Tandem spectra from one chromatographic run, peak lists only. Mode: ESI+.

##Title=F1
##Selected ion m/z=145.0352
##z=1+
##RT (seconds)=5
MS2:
56.965 3.6;
84.960 100.0;
97.008 6.0;
102.970 27.6;
120.981 14.9;
121.966 5.4;
122.019 70.6

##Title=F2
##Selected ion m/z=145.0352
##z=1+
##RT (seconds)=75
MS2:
56.965 4.7;
81.070 3.5;
84.960 100.0;
97.008 7.3;
102.970 24.8;
120.981 14.3;
121.966 4.7;
122.019 87.4

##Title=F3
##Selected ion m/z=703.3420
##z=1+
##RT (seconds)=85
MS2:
52.001 5.6;
52.988 4.7;
70.065 100.0;
92.028 6.7;
92.896 5.5;
126.055 10.2;
137.977 7.3;
221.836 7.2;
228.938 6.7;
244.130 10.4;
266.114 61.6;
335.170 28.4;
341.182 35.0;
363.168 14.3;
438.234 11.7;
535.286 10.4

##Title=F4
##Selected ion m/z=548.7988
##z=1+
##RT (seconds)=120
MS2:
70.065 100.0;
71.069 8.9;
98.060 46.2;
99.063 4.9;
115.087 4.4;
126.055 36.4;
127.058 6.2;
127.087 3.1;
167.118 7.9;
195.113 10.6;
213.123 6.9;
226.118 3.6;
244.129 4.6;
341.183 5.9;
354.694 3.5;
355.195 6.9;
403.218 5.3;
403.720 17.8;
404.224 7.8;
452.248 15.3;
452.749 9.2;
500.773 9.6;
501.277 3.9

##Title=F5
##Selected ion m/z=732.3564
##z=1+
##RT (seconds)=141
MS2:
70.065 81.2;
72.081 4.8;
136.076 83.8;
169.134 45.6;
181.097 44.0;
244.126 4.7;
245.113 100.0;
275.101 9.9;
292.129 82.3;
298.248 4.6;
389.186 5.6;
441.232 9.0;
452.285 4.8;
479.333 5.2;
488.250 7.9;
493.409 4.8;
546.431 4.7;
551.215 5.2

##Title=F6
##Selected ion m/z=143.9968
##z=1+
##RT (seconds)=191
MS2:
56.965 16.1;
70.013 7.5;
79.018 81.2;
84.960 100.0;
88.023 58.7;
97.008 6.8;
97.028 3.2;
102.970 27.3;
120.024 11.1;
120.981 13.5;
121.966 7.7;
122.019 48.2

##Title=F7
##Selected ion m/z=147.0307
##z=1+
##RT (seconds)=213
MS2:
56.965 3.0;
64.928 4.4;
84.960 15.3;
88.953 11.9;
92.018 3.7;
97.008 14.1;
105.954 4.5;
122.019 13.8;
123.023 8.8;
123.964 41.7;
124.015 100.0;
142.025 19.4;
147.031 3.8

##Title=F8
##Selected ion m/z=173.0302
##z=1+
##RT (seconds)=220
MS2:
81.070 4.4;
89.940 3.7;
90.903 3.3;
95.086 5.9;
99.003 11.4;
107.950 5.3;
122.019 61.4;
125.961 4.8;
130.966 8.0;
131.930 4.2;
132.004 17.5;
148.977 19.4;
149.940 12.9;
150.014 100.0

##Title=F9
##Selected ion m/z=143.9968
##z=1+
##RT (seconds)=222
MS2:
56.965 14.5;
70.013 12.0;
79.018 100.0;
84.960 79.4;
88.023 69.2;
97.008 4.8;
97.028 4.1;
102.970 21.6;
120.024 6.4;
120.981 12.0;
121.966 6.7;
122.019 36.9;
134.013 3.1

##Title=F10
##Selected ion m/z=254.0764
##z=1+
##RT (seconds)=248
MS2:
107.085 4.3;
133.065 77.1;
231.060 54.4;
236.068 13.1;
243.053 4.3;
252.159 4.4;
254.076 100.0

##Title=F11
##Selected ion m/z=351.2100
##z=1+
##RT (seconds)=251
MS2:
74.099 5.7;
89.060 6.1;
90.977 8.5;
101.060 8.2;
130.123 30.5;
154.985 6.6;
351.215 100.0

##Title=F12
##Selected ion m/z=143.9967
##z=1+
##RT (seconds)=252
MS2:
56.965 16.6;
70.013 11.8;
79.018 100.0;
84.960 47.7;
88.023 68.7;
97.028 3.5;
102.970 12.8;
120.981 6.7;
121.966 7.1;
122.019 25.8

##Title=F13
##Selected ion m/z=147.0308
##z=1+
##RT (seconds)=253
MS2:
64.927 4.4;
83.013 3.5;
84.960 16.7;
88.953 5.6;
92.018 3.4;
97.007 9.6;
122.019 15.0;
123.964 59.9;
124.015 100.0;
142.025 18.3;
147.031 4.2

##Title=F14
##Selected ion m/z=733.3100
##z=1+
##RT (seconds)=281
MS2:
81.034 14.1;
85.029 7.3;
95.049 14.4;
99.044 32.8;
109.029 6.5;
111.044 5.2;
113.060 3.9;
118.872 3.4;
125.060 6.9;
127.039 5.8;
127.075 5.1;
132.850 3.7;
141.054 32.2;
155.070 100.0;
159.065 15.0;
172.857 3.2;
173.080 5.3;
182.816 4.0;
191.091 6.1;
447.347 4.8;
724.575 4.1

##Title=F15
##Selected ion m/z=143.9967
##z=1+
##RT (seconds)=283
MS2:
56.965 14.1;
62.929 6.5;
70.013 11.9;
79.018 100.0;
84.960 38.9;
88.023 67.2;
97.028 3.2;
102.970 10.8;
103.956 3.4;
120.981 5.6;
121.966 41.3;
122.019 19.3

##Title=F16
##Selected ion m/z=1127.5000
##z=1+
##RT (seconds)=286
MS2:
70.065 3.0;
81.034 7.0;
85.029 3.5;
86.097 6.6;
95.049 9.0;
99.044 18.3;
109.028 9.1;
111.044 7.2;
113.060 3.2;
125.059 6.2;
127.075 7.7;
141.054 18.2;
155.070 100.0;
159.065 5.8;
173.081 11.8;
191.092 5.9

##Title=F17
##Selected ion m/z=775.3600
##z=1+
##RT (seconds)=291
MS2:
74.901 3.6;
81.034 5.4;
85.028 3.9;
95.049 15.5;
99.044 19.3;
109.065 3.5;
125.060 9.2;
141.054 5.0;
155.070 100.0;
173.081 7.7;
271.831 4.0;
280.111 3.9;
333.132 3.9;
361.987 4.0;
365.282 3.9;
450.955 4.9;
510.867 4.4;
650.904 4.9

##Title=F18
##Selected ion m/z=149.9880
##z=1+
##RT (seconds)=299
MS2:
51.941 5.5;
67.935 52.8;
68.943 7.7;
77.999 5.0;
81.034 4.4;
86.006 8.0;
86.026 5.4;
87.004 100.0;
88.023 4.3;
91.054 4.9;
95.031 5.0;
96.009 19.1;
99.003 21.0;
105.033 29.1;
107.086 18.3;
109.076 4.4;
110.020 6.6;
111.969 5.3;
113.964 27.7;
118.943 4.9;
122.019 73.4;
126.972 47.6;
128.019 13.1;
131.974 27.2;
132.004 7.8;
140.030 16.6;
140.951 27.6;
144.982 29.1

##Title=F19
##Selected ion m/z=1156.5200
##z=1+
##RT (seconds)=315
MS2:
81.034 7.4;
85.028 5.4;
95.049 12.3;
99.044 16.5;
109.028 8.7;
111.044 7.0;
125.060 6.2;
127.076 5.0;
141.055 15.8;
155.070 100.0;
156.074 6.3;
159.065 5.4;
173.081 11.6;
191.092 5.0;
199.097 4.5

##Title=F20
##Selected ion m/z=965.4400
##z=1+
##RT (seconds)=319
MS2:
81.034 5.5;
86.097 3.6;
95.049 13.9;
99.044 16.7;
109.028 7.1;
111.044 3.7;
120.080 3.6;
125.060 7.6;
127.075 3.9;
141.054 13.3;
155.070 100.0;
159.065 3.3;
173.081 13.8;
205.108 3.3

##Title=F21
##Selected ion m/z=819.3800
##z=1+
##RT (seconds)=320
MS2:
59.050 16.6;
81.033 6.2;
89.950 4.2;
95.049 18.3;
99.044 19.3;
109.028 9.3;
111.044 5.7;
125.060 6.6;
127.075 6.4;
141.055 18.5;
155.070 100.0;
173.081 7.7;
199.097 18.8;
217.105 4.5;
277.329 4.3;
370.096 4.8;
371.431 4.7;
429.174 4.9;
749.872 5.9;
780.417 6.0

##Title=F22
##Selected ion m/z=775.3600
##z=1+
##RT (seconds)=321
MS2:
81.033 3.8;
85.029 3.3;
95.049 17.9;
99.044 17.1;
109.029 3.4;
113.060 3.1;
125.060 11.4;
127.075 5.8;
141.055 16.3;
155.070 100.0;
159.065 3.0;
173.082 5.8

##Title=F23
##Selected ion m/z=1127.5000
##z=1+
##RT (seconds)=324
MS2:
81.034 6.0;
95.049 11.3;
99.044 16.5;
109.028 8.8;
111.044 8.8;
125.060 8.0;
127.039 4.9;
127.076 5.0;
141.055 21.0;
155.070 100.0;
159.065 4.7;
173.081 10.3;
205.107 4.8

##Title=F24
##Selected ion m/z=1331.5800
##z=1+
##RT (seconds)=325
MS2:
81.034 9.2;
85.028 5.9;
87.044 4.6;
95.049 11.3;
99.044 19.5;
109.028 9.9;
111.044 10.5;
113.060 7.7;
125.060 8.6;
127.075 5.4;
141.055 19.8;
155.070 100.0;
156.074 6.5;
159.065 6.4;
173.081 12.5;
199.097 8.5

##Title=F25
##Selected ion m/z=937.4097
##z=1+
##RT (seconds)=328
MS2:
81.034 7.6;
85.029 6.0;
95.049 14.2;
97.028 3.1;
99.044 18.8;
109.028 9.0;
111.044 9.5;
113.059 6.0;
125.059 8.5;
127.075 6.7;
141.055 24.5;
155.070 100.0;
159.066 5.5;
173.082 10.1;
191.091 6.6

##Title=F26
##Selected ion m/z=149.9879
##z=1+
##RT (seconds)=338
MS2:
67.935 35.9;
77.999 3.7;
79.018 3.6;
81.070 3.6;
86.006 14.5;
86.025 4.9;
87.004 100.0;
91.054 3.5;
95.031 12.0;
96.009 20.1;
99.003 12.4;
105.033 21.6;
106.037 3.1;
107.085 14.6;
109.076 3.3;
110.020 3.8;
113.964 19.8;
122.019 39.3;
126.972 28.4;
128.019 13.1;
131.974 17.3;
132.003 3.0;
140.030 11.2;
140.951 15.6;
144.982 16.6;
146.974 3.5

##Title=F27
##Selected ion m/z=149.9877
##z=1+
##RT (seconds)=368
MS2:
67.935 32.3;
77.999 3.2;
83.962 3.3;
86.007 6.7;
86.026 6.0;
87.004 100.0;
91.054 4.5;
95.031 6.1;
96.009 15.7;
99.003 4.4;
105.034 21.7;
107.086 4.5;
109.076 4.1;
110.084 3.6;
113.964 24.1;
118.943 3.6;
122.011 3.7;
122.020 18.5;
126.972 25.7;
128.019 13.5;
131.974 17.9;
132.003 3.2;
132.103 3.6;
133.077 3.9;
140.030 12.2;
140.951 17.5;
144.982 18.6;
146.975 4.5

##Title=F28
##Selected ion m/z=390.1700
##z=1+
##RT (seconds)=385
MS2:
149.023 53.1;
167.034 5.6;
185.080 4.1;
283.113 5.0;
322.812 3.1;
349.146 100.0;
350.150 6.0;
367.157 81.7;
368.161 4.0;
390.174 4.6

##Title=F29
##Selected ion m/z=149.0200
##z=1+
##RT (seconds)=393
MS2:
67.935 32.3;
86.007 5.9;
86.026 4.1;
93.034 3.9;
102.948 4.2;
105.034 53.5;
121.028 23.6;
122.019 5.2;
123.964 4.3;
126.972 26.4;
140.951 19.3;
144.983 22.6;
149.023 100.0

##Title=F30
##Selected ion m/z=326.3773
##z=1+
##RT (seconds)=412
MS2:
57.947 2.3;
59.911 2.2;
64.054 2.3;
95.016 10.3;
152.947 2.8;
153.053 2.5;
230.867 3.6;
233.900 3.3;
250.007 3.4;
261.898 3.4;
261.932 3.3;
303.918 4.1;
326.378 100.0

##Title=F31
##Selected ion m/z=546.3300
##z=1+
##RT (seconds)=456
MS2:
57.070 13.5;
197.998 7.0;
263.049 9.6;
298.200 6.4;
319.109 45.2;
348.316 7.2;
375.171 100.0;
427.203 8.1;
431.234 30.6;
487.966 6.4;
515.230 6.7

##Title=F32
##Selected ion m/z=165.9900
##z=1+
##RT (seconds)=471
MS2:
59.061 3.1;
83.060 9.5;
84.960 100.0;
102.970 20.1;
107.060 3.6;
115.964 11.3;
116.972 4.0;
120.981 10.8;
124.087 33.5;
125.071 4.4;
125.082 11.7;
125.986 3.6;
133.975 5.3;
142.967 13.0;
143.997 7.9;
148.087 8.6

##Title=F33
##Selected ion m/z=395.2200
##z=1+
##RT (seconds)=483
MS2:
116.972 32.2;
116.985 17.5;
131.000 15.6;
140.000 5.9;
143.000 6.3;
145.016 22.8;
157.016 7.4;
158.995 18.9;
167.036 7.1;
170.995 18.2;
173.011 50.4;
174.990 74.8;
177.005 44.7;
181.052 7.0;
185.010 19.7;
187.027 19.6;
189.006 65.9;
191.022 18.3;
195.069 7.6;
199.027 7.4;
203.021 24.4;
209.083 14.2;
313.167 33.9;
331.177 100.0;
332.180 8.8;
349.189 60.8;
354.193 5.7;
367.200 20.1

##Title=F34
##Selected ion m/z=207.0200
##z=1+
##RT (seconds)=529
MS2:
84.960 3.5;
115.964 100.0;
116.972 5.6;
124.087 3.3;
133.975 43.6;
148.087 3.6;
156.990 8.1;
165.114 8.3;
165.991 8.2;
166.098 3.3;
184.002 14.3

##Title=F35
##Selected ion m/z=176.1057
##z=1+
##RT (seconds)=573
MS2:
50.975 62.2;
107.967 92.4;
134.071 95.0;
135.092 100.0;
138.896 83.2

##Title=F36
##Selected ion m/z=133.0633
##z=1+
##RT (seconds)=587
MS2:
64.928 5.9;
73.895 3.4;
86.097 4.1;
88.004 16.1;
89.002 100.0;
90.001 8.0;
92.037 4.6;
97.010 6.6;
98.007 72.7;
99.006 7.6;
101.010 3.2;
107.012 4.4;
115.964 3.8;
117.959 19.9;
123.964 5.3;
133.064 15.4

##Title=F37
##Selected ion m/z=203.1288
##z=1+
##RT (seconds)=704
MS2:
59.061 2.7;
121.076 3.1;
121.120 2.9;
122.071 18.5;
138.055 6.0;
144.055 2.6;
144.065 2.4;
160.086 2.9;
161.082 4.2;
161.107 4.1;
162.067 2.6;
162.091 3.9;
162.102 16.8;
162.907 14.3;
163.098 9.5;
163.110 3.0;
175.098 2.6;
186.102 17.2;
187.098 10.4;
203.131 100.0

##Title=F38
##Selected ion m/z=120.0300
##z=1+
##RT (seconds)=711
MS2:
59.069 3.2;
60.045 3.2;
67.935 5.9;
72.937 22.8;
78.931 15.7;
85.007 26.9;
88.004 100.0;
89.002 40.8;
89.964 5.1;
90.948 13.0;
91.964 10.6;
96.941 10.8;
97.009 64.0;
98.007 29.2;
99.006 3.5;
102.091 3.9;
113.964 88.2;
115.964 17.4;
116.972 5.2;
117.959 49.5

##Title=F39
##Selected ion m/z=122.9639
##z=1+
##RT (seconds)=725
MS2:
56.965 30.3;
70.013 18.7;
79.018 100.0;
88.023 32.8

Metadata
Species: Homo sapiens
Instrument: Q Exactive
Material: saliva
Extract: 80% methanol
Time: 12:00 h
Study: SEED - Saliva Dataset
MassIVE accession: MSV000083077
